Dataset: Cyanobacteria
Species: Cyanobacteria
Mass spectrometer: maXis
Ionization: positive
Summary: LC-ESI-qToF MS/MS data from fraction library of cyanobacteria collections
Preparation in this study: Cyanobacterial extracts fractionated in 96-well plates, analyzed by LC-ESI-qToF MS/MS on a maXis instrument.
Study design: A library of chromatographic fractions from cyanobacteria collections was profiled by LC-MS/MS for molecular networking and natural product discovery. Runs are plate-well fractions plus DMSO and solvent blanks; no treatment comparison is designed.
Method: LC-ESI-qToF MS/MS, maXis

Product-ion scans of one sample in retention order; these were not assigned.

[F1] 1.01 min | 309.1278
309.1310 : 100
307.1870 : 75
307.3033 : 34
232.9293 : 25
229.8952 : 23
249.9163 : 22
214.9198 : 20
106.9533 : 19
226.9511 : 19
284.0933 : 18
307.1536 : 16
228.8920 : 16
295.1930 : 16
283.0800 : 15

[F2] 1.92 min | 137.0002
106.9997 : 100
116.0052 : 70
97.9939 : 43
125.0146 : 13
91.0522 : 11
110.0755 : 9
108.0182 : 9
97.0149 : 8
117.0387 : 8
129.0094 : 8
117.0021 : 8
118.0052 : 8
118.9909 : 7
125.0998 : 7

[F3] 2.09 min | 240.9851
162.9732 : 100
180.9837 : 36
181.9805 : 9
224.9888 : 8
240.9848 : 7
163.9775 : 7
180.1362 : 6
239.1499 : 6
167.0699 : 6
208.1270 : 6
203.9992 : 6
179.1088 : 6
189.1311 : 6
210.1385 : 6

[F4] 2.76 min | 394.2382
376.2282 : 100
394.2409 : 66
377.2376 : 32
358.2182 : 27
166.0706 : 23
359.2160 : 21
145.0996 : 17
391.2514 : 17
317.1007 : 17
109.1016 : 16
199.1227 : 15
164.1197 : 15
97.0083 : 14
152.0509 : 14

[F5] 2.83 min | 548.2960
548.3024 : 100
400.2455 : 20
450.2288 : 11
377.1901 : 11
202.1219 : 10
375.0943 : 10
546.2828 : 9
279.1115 : 9
365.1925 : 9
401.2512 : 9
545.5303 : 8
379.1881 : 8
451.2365 : 8
173.0852 : 8

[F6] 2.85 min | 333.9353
333.9382 : 100
331.9396 : 44
318.9135 : 17
316.9140 : 9
239.9955 : 9
237.9941 : 8
320.9118 : 6
317.9065 : 6
253.0199 : 6
255.0198 : 6
319.9094 : 5
288.8928 : 4
315.9064 : 4
290.8941 : 3

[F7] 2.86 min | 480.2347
480.2367 : 100
353.2268 : 12
201.1128 : 12
477.2082 : 10
202.1180 : 10
295.1061 : 10
133.0691 : 8
309.1734 : 8
359.1382 : 8
339.1099 : 7
289.0829 : 7
180.1059 : 7
292.2464 : 7
478.3214 : 7

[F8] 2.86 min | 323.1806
323.1823 : 100
321.1636 : 40
321.1314 : 28
289.1803 : 22
303.1607 : 16
273.1131 : 14
261.1398 : 13
290.1888 : 13
307.1930 : 13
191.1069 : 12
149.0596 : 11
285.2811 : 11
179.1031 : 11
207.0989 : 10

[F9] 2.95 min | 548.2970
548.3021 : 100
400.2433 : 11
450.2283 : 10
546.2872 : 5
401.2480 : 3
451.2285 : 3
202.1207 : 2
356.2165 : 1
452.2278 : 1
545.2698 : 1
372.2164 : 1
433.1783 : 1
332.1287 : 1
235.1306 : 1

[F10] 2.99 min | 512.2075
512.2111 : 100
510.2473 : 19
319.1492 : 13
444.2432 : 11
168.0871 : 10
509.2696 : 9
197.1059 : 9
247.1869 : 9
321.1487 : 9
149.0971 : 8
166.1255 : 8
369.1288 : 8
360.2568 : 8
301.1500 : 8

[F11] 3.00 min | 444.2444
444.2463 : 100
266.1828 : 9
158.0831 : 8
308.2196 : 8
267.1915 : 6
219.1372 : 5
405.1706 : 5
149.0969 : 5
337.2525 : 5
441.2089 : 5
437.9518 : 4
360.2099 : 4
376.1817 : 4
159.1232 : 4

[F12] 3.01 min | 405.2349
405.2354 : 100
403.2070 : 80
292.1522 : 53
356.1658 : 25
162.0661 : 23
390.2113 : 23
374.1835 : 22
109.1003 : 21
372.2347 : 19
389.2337 : 18
390.2419 : 17
232.0779 : 16
221.1158 : 16
289.1390 : 16

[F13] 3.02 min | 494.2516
494.2557 : 100
202.1187 : 4
298.1756 : 4
492.2424 : 3
414.2550 : 3
491.2562 : 3
203.1218 : 2
255.1727 : 2
492.2905 : 2
412.1776 : 2
442.1961 : 2
187.1068 : 2
366.2440 : 2
362.2371 : 2

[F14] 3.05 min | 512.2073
512.2119 : 100
400.2454 : 11
510.2282 : 8
401.2447 : 4
360.2487 : 4
509.2206 : 4
370.6517 : 3
510.2366 : 3
242.2067 : 3
378.2613 : 3
446.2394 : 3
149.0971 : 3
480.2989 : 2
199.1146 : 2

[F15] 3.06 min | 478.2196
478.2206 : 100
476.2351 : 16
202.1211 : 12
189.0999 : 10
287.1675 : 8
178.0924 : 8
273.0919 : 7
305.1773 : 7
192.0289 : 7
325.9269 : 6
475.2712 : 6
461.2480 : 6
251.1950 : 6
247.0991 : 6

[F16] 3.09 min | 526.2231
526.2278 : 100
524.2881 : 27
379.2415 : 23
307.1500 : 16
414.2632 : 15
137.0901 : 15
374.2641 : 12
148.1217 : 12
162.0989 : 11
217.1718 : 11
263.2002 : 11
247.0332 : 10
274.2321 : 10
349.1316 : 10

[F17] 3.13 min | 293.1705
293.1728 : 100
275.1977 : 23
160.1340 : 11
273.1843 : 10
291.1968 : 9
149.0933 : 7
142.1265 : 7
125.0999 : 7
251.1256 : 7
105.0704 : 7
107.0858 : 7
133.0990 : 6
137.0879 : 6
141.0208 : 6

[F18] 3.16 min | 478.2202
478.2206 : 100
476.2427 : 42
475.2620 : 15
413.1754 : 14
137.0559 : 14
383.1766 : 13
399.1544 : 13
211.1287 : 12
289.1828 : 12
265.0698 : 11
113.0578 : 11
307.1919 : 10
398.1907 : 10
475.3445 : 10

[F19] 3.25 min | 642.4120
642.4205 : 100
424.0942 : 38
336.0894 : 22
399.2305 : 22
640.3380 : 21
639.3298 : 18
469.2206 : 17
240.0276 : 17
365.2217 : 16
308.1834 : 16
561.2490 : 16
307.1927 : 15
426.0970 : 15
472.2774 : 15

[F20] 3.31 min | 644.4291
644.4313 : 100
642.4167 : 67
641.1342 : 38
425.1026 : 23
275.2003 : 22
642.1383 : 16
209.0460 : 15
560.3336 : 15
424.0945 : 14
321.1681 : 12
603.0381 : 12
537.6980 : 12
459.6783 : 12
157.1062 : 12

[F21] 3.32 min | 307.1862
307.1896 : 100
305.1705 : 11
271.1073 : 3
291.1939 : 2
289.1788 : 2
277.2155 : 2
275.2005 : 2
287.1626 : 2
175.1111 : 1
159.1156 : 1
255.1785 : 1
290.2141 : 1
230.9502 : 1
163.1522 : 1

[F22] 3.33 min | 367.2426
367.2438 : 100
365.2297 : 77
329.6958 : 18
365.1900 : 14
347.2181 : 10
291.1539 : 9
334.1552 : 9
161.9268 : 8
311.6974 : 8
331.0558 : 8
348.2219 : 8
123.0836 : 7
223.1711 : 7
334.2065 : 7

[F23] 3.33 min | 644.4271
644.4319 : 100
642.4205 : 84
641.1362 : 38
424.0986 : 24
390.1316 : 21
642.1316 : 21
426.0959 : 18
240.0298 : 16
641.3700 : 11
447.2893 : 10
331.1864 : 10
339.1501 : 10
357.1799 : 10
425.0997 : 10

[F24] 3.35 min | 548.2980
466.2227 : 100
548.3014 : 60
467.2260 : 32
448.2166 : 7
468.2231 : 7
303.1920 : 6
285.1788 : 5
202.1210 : 5
271.1647 : 3
546.2700 : 3
228.1335 : 3
302.1870 : 3
384.2541 : 2
545.3101 : 2

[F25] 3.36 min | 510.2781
510.2828 : 100
508.2690 : 18
408.2166 : 17
346.1787 : 15
300.2046 : 14
398.2318 : 11
395.1737 : 11
305.1832 : 11
421.1869 : 11
324.1764 : 10
330.7003 : 10
376.2405 : 10
477.1644 : 9
429.2306 : 9

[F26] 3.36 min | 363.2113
363.2136 : 100
161.0948 : 26
361.7095 : 24
153.0906 : 17
164.0508 : 16
330.7121 : 16
208.1266 : 15
207.0257 : 15
159.0530 : 15
272.1406 : 14
253.1039 : 14
298.1634 : 14
332.6874 : 14
361.1598 : 14

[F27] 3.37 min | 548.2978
466.2237 : 100
548.3013 : 44
467.2258 : 22
285.1829 : 7
468.2221 : 4
303.1946 : 4
545.2939 : 3
469.2239 : 3
211.1287 : 3
267.1723 : 2
202.1192 : 2
269.1318 : 2
239.1122 : 2
147.0847 : 2

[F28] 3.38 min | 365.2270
365.2304 : 100
363.2126 : 44
350.1978 : 12
347.1343 : 9
163.0785 : 9
336.6917 : 9
284.1003 : 9
192.1862 : 8
308.0752 : 8
119.1078 : 8
127.0120 : 8
167.0566 : 8
183.1120 : 8
251.2014 : 8

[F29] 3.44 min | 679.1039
424.0959 : 100
677.1166 : 71
425.0981 : 51
641.1356 : 30
240.0331 : 24
677.3460 : 23
289.1791 : 21
553.0724 : 20
676.4166 : 17
333.2052 : 17
391.2361 : 17
366.2441 : 17
426.0938 : 16
583.1008 : 16

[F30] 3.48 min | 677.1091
677.1139 : 100
424.0942 : 92
426.0909 : 26
425.0974 : 23
641.1340 : 18
240.0301 : 15
642.1347 : 13
583.0920 : 12
553.0858 : 11
675.3981 : 11
643.1273 : 10
236.0342 : 7
428.0873 : 6
388.1223 : 6
